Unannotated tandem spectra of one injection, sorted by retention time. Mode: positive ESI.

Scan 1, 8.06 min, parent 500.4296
dominant, over 50%: 111.0806 153.0909
major, 20 to 50%: 113.0599
trace, up to 5%: 109.1017 123.1172 135.0804 171.1011

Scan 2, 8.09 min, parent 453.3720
dominant, over 50%: 137.1323 393.3508
major, 20 to 50%: 109.1014 123.1168 201.1635 203.1791 213.1635 215.1791 243.2102
minor, 5 to 20%: 107.0857 119.0856 121.1012 133.1011 135.1167 147.1165 149.1323 161.1323 171.1165 173.1322 175.1478 179.1791 187.1479 189.1635 191.1790 199.1479 241.1944 255.2100 269.2257

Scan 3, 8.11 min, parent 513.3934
dominant, over 50%: 203.1792
major, 20 to 50%: 189.1635 191.1791
minor, 5 to 20%: 109.1014 119.0857 121.1012 133.1012 135.1167 147.1167 163.1479 175.1479 201.1635 217.1947 231.2103 263.2002 393.3512
trace, up to 5%: 107.0856 123.1169 149.1322 161.1325 177.1635 187.1477 205.1950 215.1794 229.1952 249.1842 261.1839 453.3726

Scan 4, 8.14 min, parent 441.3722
dominant, over 50%: 109.1013 121.1013 123.1170 135.1169 441.3725
major, 20 to 50%: 107.0857 119.0857 133.1010 137.1322 147.1168 149.1324 161.1322 163.1484 175.1479 231.2101 245.2258 257.2262 271.2409
minor, 5 to 20%: 111.1169 151.1115 177.1636 189.1635 203.1793 205.1950 217.1953 285.2565 303.2314 317.2475

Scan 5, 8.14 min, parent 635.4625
dominant, over 50%: 211.0938 617.4529
major, 20 to 50%: 635.4632

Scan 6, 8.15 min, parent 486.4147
dominant, over 50%: 125.0598 143.0701
minor, 5 to 20%: 109.1016
trace, up to 5%: 111.1173 115.0754 123.1169 125.1328 148.8394 219.0622 276.9547

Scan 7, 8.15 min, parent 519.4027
dominant, over 50%: 235.1301
major, 20 to 50%: 519.3995

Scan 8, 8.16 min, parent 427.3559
dominant, over 50%: 173.0961 409.3459 427.3557
major, 20 to 50%: 109.1015 269.1902
minor, 5 to 20%: 107.0858 111.1170 119.0861 121.1017 123.1169 133.1012 135.1164 137.1324 145.1012 149.1327 159.1171 173.1320 175.1116 183.1162 189.1642 213.1267 391.3364
trace, up to 5%: 147.1166 157.1006 161.0961 163.1477 185.1310 227.1420

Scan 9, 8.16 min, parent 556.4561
dominant, over 50%: 209.1169
major, 20 to 50%: 167.1064 191.1063
minor, 5 to 20%: 101.0600 109.1012 119.0854 121.1012 129.0546 145.1008 149.0959 163.1115 181.1218 227.1271 521.4186
trace, up to 5%: 107.0855 111.0805 121.0649 125.0598 131.0855 139.0752 173.0957 179.1066 197.1169 447.3488

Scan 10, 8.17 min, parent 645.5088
dominant, over 50%: 365.2657
minor, 5 to 20%: 333.1672 361.1965 412.3673 413.3688
trace, up to 5%: 109.1016 149.1317 233.0770 389.2271 411.3648 505.3841

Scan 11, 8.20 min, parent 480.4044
dominant, over 50%: 111.0443 161.0959
major, 20 to 50%: 133.1011 177.0907 179.1063
minor, 5 to 20%: 105.0702 107.0859 143.0853 445.3670
trace, up to 5%: 119.0856 121.1012 123.1172 135.1164 139.0753 151.1116 179.0696 399.3613 403.3567 417.3724 427.3530 447.3437

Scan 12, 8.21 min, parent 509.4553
dominant, over 50%: 109.1013 111.1171 119.0855 123.1166 133.1010 147.1166
major, 20 to 50%: 105.0701 107.0856 111.0806 121.1012 123.0804 135.1169 137.0960 137.1327 149.1321 151.1119 161.1324 163.1483 165.1268 175.1479 245.2255 447.3465
minor, 5 to 20%: 125.0960 177.1643 179.1061 179.1428 189.1633 263.2372

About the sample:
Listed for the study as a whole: Homo sapiens, Felis catus
Mass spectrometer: qExactive
Method: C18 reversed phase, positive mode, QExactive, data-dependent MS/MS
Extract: 70% methanol swab extract
Dataset: Fermentation Festival Samples GNPS
